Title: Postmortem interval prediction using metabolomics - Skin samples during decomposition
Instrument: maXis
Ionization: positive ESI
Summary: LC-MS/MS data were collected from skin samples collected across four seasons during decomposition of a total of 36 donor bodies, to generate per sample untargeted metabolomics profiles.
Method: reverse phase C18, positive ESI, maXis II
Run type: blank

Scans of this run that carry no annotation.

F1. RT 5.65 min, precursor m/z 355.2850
163.062 96.2
289.028 100.0
295.281 84.6
312.012 80.8
313.180 69.2
332.317 69.2
337.281 40.4
353.244 76.9
353.355 23.1

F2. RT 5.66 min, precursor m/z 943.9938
232.835 16.7
247.039 18.2
338.079 18.2
365.109 15.6
627.112 13.8
664.330 12.6
695.074 13.8
796.062 18.2
857.221 16.0
944.000 100.0

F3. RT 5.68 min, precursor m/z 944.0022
223.100 100.0
316.738 70.2
337.088 63.2
566.679 87.7
610.794 77.2
631.126 47.4
806.802 59.7
826.449 73.7
937.377 45.6
940.448 59.7

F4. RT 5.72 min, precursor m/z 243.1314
105.039 15.5
167.135 8.9
208.178 4.9
218.259 5.2
226.170 5.7
226.207 6.5
243.134 100.0

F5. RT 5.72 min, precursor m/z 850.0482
235.955 24.6
337.108 43.3
365.097 24.9
385.073 17.4
409.969 16.7
451.921 24.9
533.019 18.1
675.978 17.1
695.981 17.7
808.007 100.0

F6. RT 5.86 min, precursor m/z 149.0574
105.002 5.0
105.019 6.0
105.034 11.0
128.018 4.4
149.057 100.0

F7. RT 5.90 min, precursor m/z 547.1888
166.949 4.7
195.170 4.2
204.019 4.0
205.081 4.1
233.075 8.4
234.076 3.5
337.023 10.2
337.099 100.0
338.095 22.9
339.114 6.2

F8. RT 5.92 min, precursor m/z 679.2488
337.101 54.5
338.093 6.5
365.132 100.0
366.136 23.2

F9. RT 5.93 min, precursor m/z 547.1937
233.073 12.1
337.048 7.8
337.105 100.0
338.075 6.3
338.108 19.8
339.100 5.4

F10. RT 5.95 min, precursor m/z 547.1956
233.075 17.2
247.000 3.1
336.999 4.2
337.103 100.0
338.094 30.1
339.105 4.3
357.022 4.0
495.321 3.7
526.995 4.2

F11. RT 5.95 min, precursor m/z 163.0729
105.013 19.3
105.030 37.1
145.004 11.4
163.075 100.0

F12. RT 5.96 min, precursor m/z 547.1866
233.075 10.3
234.083 4.3
283.153 3.4
336.979 3.2
337.053 8.4
337.101 100.0
338.100 14.9
339.099 8.1

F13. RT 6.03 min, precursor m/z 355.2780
97.102 50.0
146.102 50.0
195.145 58.4
222.058 59.4
249.023 59.4
279.119 54.2
303.138 45.9
331.309 100.0
332.239 42.7
337.076 41.7

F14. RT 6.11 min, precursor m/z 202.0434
156.032 5.2
161.086 12.2
202.047 100.0

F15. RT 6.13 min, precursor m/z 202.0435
98.976 100.0
155.046 76.8
178.976 96.4

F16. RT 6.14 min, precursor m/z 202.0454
95.086 12.4
109.099 11.3
183.090 11.3
202.047 100.0

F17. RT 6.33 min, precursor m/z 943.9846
285.139 27.7
317.912 31.5
337.094 22.1
371.205 31.9
434.070 20.2
536.200 22.5
633.071 23.5
700.018 24.4
939.551 19.7
943.992 100.0

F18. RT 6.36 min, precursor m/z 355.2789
131.094 35.7
256.192 39.5
313.297 89.9
331.296 100.0
332.242 27.1
332.316 35.7
353.057 32.6
353.157 46.5
353.269 27.9

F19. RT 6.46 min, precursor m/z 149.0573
105.023 11.6
149.057 100.0

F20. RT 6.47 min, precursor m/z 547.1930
181.842 3.7
233.028 5.2
233.068 14.4
269.097 4.0
321.933 4.2
337.048 8.8
337.101 100.0
338.108 12.7
338.990 3.7
513.288 4.2

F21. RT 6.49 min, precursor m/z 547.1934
233.072 11.2
336.995 6.0
337.052 6.8
337.102 100.0
337.972 3.7
338.002 4.0
338.068 6.3
338.105 29.7
339.108 4.8
482.934 6.0

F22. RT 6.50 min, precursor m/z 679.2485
337.101 45.9
338.102 10.0
365.131 100.0
366.138 19.2
367.141 4.4

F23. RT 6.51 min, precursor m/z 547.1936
208.103 3.5
233.029 4.0
233.080 15.9
282.918 4.3
285.005 4.3
337.054 15.8
337.104 100.0
337.997 3.6
338.112 19.2
340.097 4.1

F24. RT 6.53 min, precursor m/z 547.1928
158.964 5.0
233.074 16.3
311.200 4.5
337.036 6.5
337.103 100.0
338.105 26.8
339.121 5.4
339.171 5.6
339.198 4.3
366.145 4.7

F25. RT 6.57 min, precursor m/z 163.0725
105.030 35.8
163.073 100.0

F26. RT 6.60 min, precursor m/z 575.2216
233.072 13.2
243.112 6.6
243.162 6.1
261.034 7.0
261.104 24.3
337.107 79.6
338.072 5.7
338.103 13.0
365.131 100.0
366.135 12.4

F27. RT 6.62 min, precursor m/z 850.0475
247.126 32.5
337.033 22.2
337.107 34.6
365.104 19.8
523.893 26.3
635.961 20.2
807.961 60.1
808.018 100.0
809.009 40.3
850.042 70.0

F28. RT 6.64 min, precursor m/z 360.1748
106.035 13.1
163.014 14.2
163.044 12.6
163.073 100.0
164.071 5.6
321.214 4.5
331.197 6.0
343.144 6.0
358.319 11.8
358.371 9.5

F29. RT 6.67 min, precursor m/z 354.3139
113.071 62.4
117.070 75.3
125.128 46.2
181.080 77.4
233.073 53.7
313.285 61.3
316.311 40.8
331.154 38.7
331.286 100.0
339.206 35.5

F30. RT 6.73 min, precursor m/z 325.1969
144.109 4.3
204.071 3.6
227.048 4.7
229.088 3.9
247.245 4.1
248.254 3.9
266.239 6.8
283.265 3.7
323.239 5.9
325.195 100.0

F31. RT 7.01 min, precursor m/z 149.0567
105.030 19.3
149.057 100.0

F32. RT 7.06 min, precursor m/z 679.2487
337.101 53.5
338.109 7.0
339.101 3.2
365.133 100.0
366.136 22.9

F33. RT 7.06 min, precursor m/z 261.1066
188.074 11.8
259.074 14.3
261.106 100.0

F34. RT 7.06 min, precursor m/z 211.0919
105.032 16.1
107.846 5.0
149.059 100.0

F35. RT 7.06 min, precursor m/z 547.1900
233.058 8.9
233.076 12.0
234.072 7.7
337.045 9.0
337.103 100.0
337.981 5.5
338.112 17.5
339.068 3.3
545.405 4.4

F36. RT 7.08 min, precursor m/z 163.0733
105.032 99.0
163.074 100.0

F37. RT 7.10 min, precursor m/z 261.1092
177.161 12.3
182.971 2.5
185.125 10.1
198.881 6.9
231.083 7.6
245.206 8.4
259.102 10.8
261.108 100.0

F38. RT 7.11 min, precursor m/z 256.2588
167.138 8.1
187.169 8.6
214.084 14.1
238.255 4.5
239.238 8.3
256.257 100.0

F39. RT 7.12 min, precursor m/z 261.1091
233.121 9.5
261.107 100.0

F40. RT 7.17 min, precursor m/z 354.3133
111.057 16.7
117.071 13.8
121.058 15.0
222.047 21.4
313.244 14.0
314.226 16.0
331.295 58.5
332.307 24.1
338.335 17.4
354.313 100.0

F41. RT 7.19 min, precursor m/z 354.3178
76.997 19.7
103.059 18.3
117.059 17.5
255.212 18.9
313.250 24.7
331.225 16.1
331.251 36.7
331.298 100.0
332.291 22.8
349.317 37.5

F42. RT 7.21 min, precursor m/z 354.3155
95.015 19.5
95.082 13.9
113.020 15.2
117.059 21.0
151.150 11.7
329.317 12.4
331.287 41.0
331.302 40.1
332.314 28.9
354.318 100.0

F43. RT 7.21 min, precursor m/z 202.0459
114.035 6.9
132.103 22.1
174.056 16.9
202.044 100.0

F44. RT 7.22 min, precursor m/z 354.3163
97.101 9.8
118.074 10.0
203.179 11.5
230.123 11.1
306.974 9.8
313.279 10.7
331.248 15.6
331.302 100.0
332.302 14.6
350.324 12.5

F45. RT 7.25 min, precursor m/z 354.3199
95.001 29.0
97.104 18.4
111.055 21.6
168.108 29.8
239.202 29.8
245.047 35.9
331.304 100.0
332.308 36.7
333.304 43.3
354.321 71.8

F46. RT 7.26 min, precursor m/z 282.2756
113.096 17.8
114.089 19.1
125.082 17.5
137.128 18.8
177.156 21.0
199.168 15.3
247.235 15.0
263.233 15.8
265.254 22.7
282.275 100.0

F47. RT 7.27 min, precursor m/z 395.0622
80.948 16.5
205.042 13.0
207.002 8.9
211.209 12.7
236.142 8.1
264.062 9.8
334.168 10.0
337.098 100.0
338.100 28.2
393.299 8.4

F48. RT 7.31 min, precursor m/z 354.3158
95.013 31.8
97.098 35.0
98.104 23.5
99.059 33.2
147.085 27.7
285.086 28.6
313.259 24.0
331.309 100.0
332.311 26.3
333.307 36.9

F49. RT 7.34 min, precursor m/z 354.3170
113.062 7.3
251.251 7.3
313.253 8.8
313.294 18.2
331.302 100.0
332.266 8.8
332.297 23.3
333.060 6.7
333.284 5.9
333.312 8.4

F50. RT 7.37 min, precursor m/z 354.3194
93.040 15.2
101.042 21.8
131.090 17.0
149.098 16.5
251.262 14.9
262.234 16.5
313.288 28.1
331.226 22.0
331.302 100.0
332.303 36.5

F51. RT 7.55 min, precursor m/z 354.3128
97.101 23.9
117.061 18.7
131.094 16.8
195.220 19.3
296.263 17.4
313.286 29.3
331.296 88.1
333.299 17.7
335.181 15.6
354.314 100.0

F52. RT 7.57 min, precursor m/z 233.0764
232.143 2.9
233.024 15.6
233.074 100.0

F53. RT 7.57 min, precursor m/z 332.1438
105.037 11.4
129.055 12.1
149.035 19.2
149.056 100.0
150.053 5.9
150.063 8.7
193.091 10.9
272.962 8.2
313.288 9.1
315.094 9.6

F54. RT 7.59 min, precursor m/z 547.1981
117.963 7.0
233.052 6.6
233.086 11.8
284.033 9.7
335.258 4.5
336.999 4.1
337.103 100.0
338.063 4.0
338.102 42.2
402.919 6.3

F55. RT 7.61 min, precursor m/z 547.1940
233.069 8.6
234.979 4.4
302.020 3.9
313.148 4.2
337.104 100.0
338.069 4.7
338.105 25.0
339.118 10.6
340.716 5.6
365.108 5.1

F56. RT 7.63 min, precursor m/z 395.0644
209.087 10.8
259.099 8.8
283.094 9.4
337.107 100.0
338.093 14.0
339.098 10.5
367.201 12.9
370.205 10.8
377.342 13.2

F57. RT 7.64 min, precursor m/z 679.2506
337.102 51.6
338.104 10.7
365.044 3.4
365.133 100.0
366.139 24.5

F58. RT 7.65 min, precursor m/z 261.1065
161.128 10.3
200.875 4.8
256.968 9.1
259.126 9.1
261.107 100.0

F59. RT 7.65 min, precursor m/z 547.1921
233.041 5.4
233.072 10.0
234.082 8.1
255.055 6.6
336.988 5.5
337.102 100.0
338.053 5.4
338.085 18.3
338.118 19.9
339.093 4.3

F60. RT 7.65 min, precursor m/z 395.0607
80.942 15.2
216.936 17.0
253.124 16.3
273.175 15.6
307.115 23.0
329.249 22.6
337.004 17.0
337.106 100.0
338.072 37.8
338.098 39.6

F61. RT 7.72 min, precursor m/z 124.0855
83.059 5.1
102.056 3.2
124.084 100.0

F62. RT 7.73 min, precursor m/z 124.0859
123.076 9.7
124.050 9.3
124.085 100.0

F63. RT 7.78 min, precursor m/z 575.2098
198.934 8.1
200.962 7.2
261.068 9.1
261.108 38.7
336.735 9.9
337.111 62.6
338.106 13.5
365.134 100.0
366.131 36.9
367.121 7.2

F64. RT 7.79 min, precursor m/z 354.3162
95.007 13.8
117.067 9.4
209.228 11.1
222.059 9.1
295.282 10.0
313.292 22.7
331.297 100.0
332.290 18.0
333.307 11.3
354.318 72.1

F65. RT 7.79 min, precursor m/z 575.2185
132.994 12.2
193.088 11.3
261.106 62.9
262.102 12.6
337.099 86.7
338.105 17.0
365.140 100.0
366.101 19.4
366.131 15.7
372.929 14.8

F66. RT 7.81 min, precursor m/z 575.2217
261.107 36.4
262.111 13.3
262.949 9.1
263.106 11.2
337.030 15.0
337.105 100.0
365.068 23.0
365.130 72.3
366.139 18.6
559.384 12.0

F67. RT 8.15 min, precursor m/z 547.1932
231.089 5.3
233.036 9.5
233.077 22.2
337.033 13.6
337.106 100.0
338.103 26.6
339.073 7.1
339.118 8.9
377.292 5.7
411.181 5.2

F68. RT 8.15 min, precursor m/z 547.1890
233.077 11.8
234.052 12.1
234.969 13.2
235.124 20.3
255.110 13.8
266.181 17.1
337.108 100.0
338.073 58.0
338.105 53.2
465.420 10.6

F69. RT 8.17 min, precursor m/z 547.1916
232.924 6.4
233.078 22.9
250.033 5.5
299.048 4.2
337.043 9.1
337.101 100.0
338.099 29.1
339.102 7.2
528.368 5.1
528.444 4.8

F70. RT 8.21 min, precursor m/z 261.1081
146.375 8.4
261.110 100.0

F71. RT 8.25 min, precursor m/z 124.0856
106.079 9.0
124.086 100.0

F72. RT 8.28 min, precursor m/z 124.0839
108.983 2.8
124.087 100.0

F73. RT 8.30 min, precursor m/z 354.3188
131.074 37.7
147.075 25.7
247.214 40.3
313.287 78.5
330.282 33.5
331.239 46.6
331.291 100.0
332.308 83.3
350.321 22.0
352.367 33.0

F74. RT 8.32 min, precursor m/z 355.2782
95.014 20.6
143.016 19.1
167.100 22.6
238.168 16.5
312.877 15.9
331.275 17.7
331.310 24.4
353.236 19.1
353.305 19.1
355.280 100.0

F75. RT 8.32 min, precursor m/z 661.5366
178.898 11.9
203.037 15.5
337.092 36.9
351.105 25.3
365.139 24.4
461.358 15.5
467.422 16.1
469.378 16.1
622.319 15.8
661.541 100.0

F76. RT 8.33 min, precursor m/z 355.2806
95.008 9.9
222.021 9.5
222.055 8.9
230.146 12.1
251.057 8.7
256.866 7.2
313.281 9.9
331.316 9.7
352.891 7.4
355.283 100.0

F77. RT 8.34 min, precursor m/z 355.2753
217.071 9.7
233.079 8.1
259.227 9.4
296.102 10.5
298.993 7.0
314.287 6.5
332.274 9.7
349.283 13.7
353.102 9.6
355.274 100.0

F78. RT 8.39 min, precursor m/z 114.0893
113.065 15.0
114.089 100.0

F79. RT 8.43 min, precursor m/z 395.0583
150.993 8.8
182.112 4.7
199.155 12.7
217.043 14.3
337.102 100.0
338.108 27.8
378.321 9.9
393.218 14.3

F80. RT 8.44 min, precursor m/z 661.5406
166.995 17.7
233.096 14.9
337.099 29.2
338.109 19.1
365.059 14.3
403.157 12.9
439.374 17.1
439.408 12.9
493.154 14.6
661.536 100.0

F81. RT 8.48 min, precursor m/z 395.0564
159.113 23.2
223.113 13.6
228.049 11.4
337.104 100.0
339.099 21.8
375.253 12.5

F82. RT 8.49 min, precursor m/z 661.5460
148.845 46.7
155.176 41.0
337.075 100.0
337.100 95.1
365.110 52.5
366.139 47.5
383.308 52.5
411.307 47.5
495.443 65.6
658.442 43.4

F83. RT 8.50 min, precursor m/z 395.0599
195.211 7.0
205.075 11.8
226.171 11.4
327.076 11.2
337.004 13.7
337.045 12.9
337.102 100.0
338.094 20.3
393.161 7.4
393.264 14.0

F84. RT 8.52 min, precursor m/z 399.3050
213.150 12.5
241.197 12.8
337.104 19.5
338.118 10.2
339.109 15.4
343.215 7.8
397.141 8.9
399.309 100.0

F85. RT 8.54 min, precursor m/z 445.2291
197.076 15.0
201.133 4.2
233.073 14.0
233.111 11.2
259.037 4.9
343.162 10.5
389.148 27.6
443.291 14.7
443.344 23.8
445.228 100.0

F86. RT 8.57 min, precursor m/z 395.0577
80.941 16.9
337.015 21.7
337.061 10.4
337.107 100.0
338.104 13.5
349.043 9.9
368.203 13.8
377.311 9.9
393.202 10.7
393.294 18.0

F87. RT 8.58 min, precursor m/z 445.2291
132.066 17.6
179.051 23.6
222.116 14.6
258.994 6.6
315.086 13.1
331.117 11.0
389.173 9.6
443.315 16.4
443.514 8.4
445.233 100.0

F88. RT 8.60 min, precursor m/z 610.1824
239.087 21.0
239.100 21.9
281.048 21.3
285.008 26.4
299.058 33.0
355.004 21.1
355.070 82.1
356.068 19.2
357.061 22.4
610.182 100.0

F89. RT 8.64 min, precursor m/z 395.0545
184.885 14.4
225.884 11.9
249.257 3.4
313.205 13.2
336.189 15.4
337.100 100.0
338.075 16.3
378.271 6.0
393.269 9.4

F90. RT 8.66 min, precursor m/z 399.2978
337.059 9.1
337.102 38.9
338.111 5.8
343.206 5.4
345.186 2.9
397.288 6.8
399.302 100.0

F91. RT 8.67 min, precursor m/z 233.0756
175.052 4.1
233.078 100.0

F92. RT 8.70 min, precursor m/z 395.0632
97.097 7.7
155.086 9.5
215.177 6.5
257.095 8.8
337.107 100.0
338.095 26.4
351.194 7.2
354.169 9.2
367.199 7.6
376.370 6.3

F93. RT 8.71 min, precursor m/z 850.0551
115.073 26.4
117.090 32.4
175.137 30.4
248.899 23.6
337.108 65.6
338.106 25.6
366.136 37.6
563.916 23.6
807.990 100.0
809.015 33.6

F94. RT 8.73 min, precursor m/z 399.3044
190.891 16.9
261.106 8.8
265.058 10.0
333.172 3.4
338.099 17.4
359.954 13.0
399.303 100.0

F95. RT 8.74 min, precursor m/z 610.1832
239.094 95.0
267.004 32.6
285.997 40.3
287.017 39.4
299.061 94.1
300.067 37.5
303.028 43.9
355.059 100.0
356.057 67.4
610.179 74.7

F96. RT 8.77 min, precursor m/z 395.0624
80.944 10.2
97.101 19.1
100.108 17.2
335.222 11.1
337.098 100.0
338.105 19.1
355.980 19.7
357.206 16.6
376.156 14.1
377.319 16.9

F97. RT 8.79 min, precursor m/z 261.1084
80.943 77.3
189.061 100.0
240.042 70.4
259.116 77.3

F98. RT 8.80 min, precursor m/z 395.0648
135.112 12.9
228.997 10.7
276.179 10.7
279.090 11.2
283.249 12.4
326.877 13.4
337.058 11.4
337.100 100.0
338.092 34.3
339.132 12.2

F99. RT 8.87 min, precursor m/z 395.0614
283.105 19.0
292.056 23.4
337.021 19.6
337.104 100.0
338.099 18.0
338.360 3.5
339.109 19.3
377.318 17.1
393.237 16.5
393.293 17.4

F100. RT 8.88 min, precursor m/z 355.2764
147.111 3.7
168.140 10.8
231.020 7.5
231.100 5.1
240.073 11.6
251.844 11.5
353.241 9.0
355.276 100.0
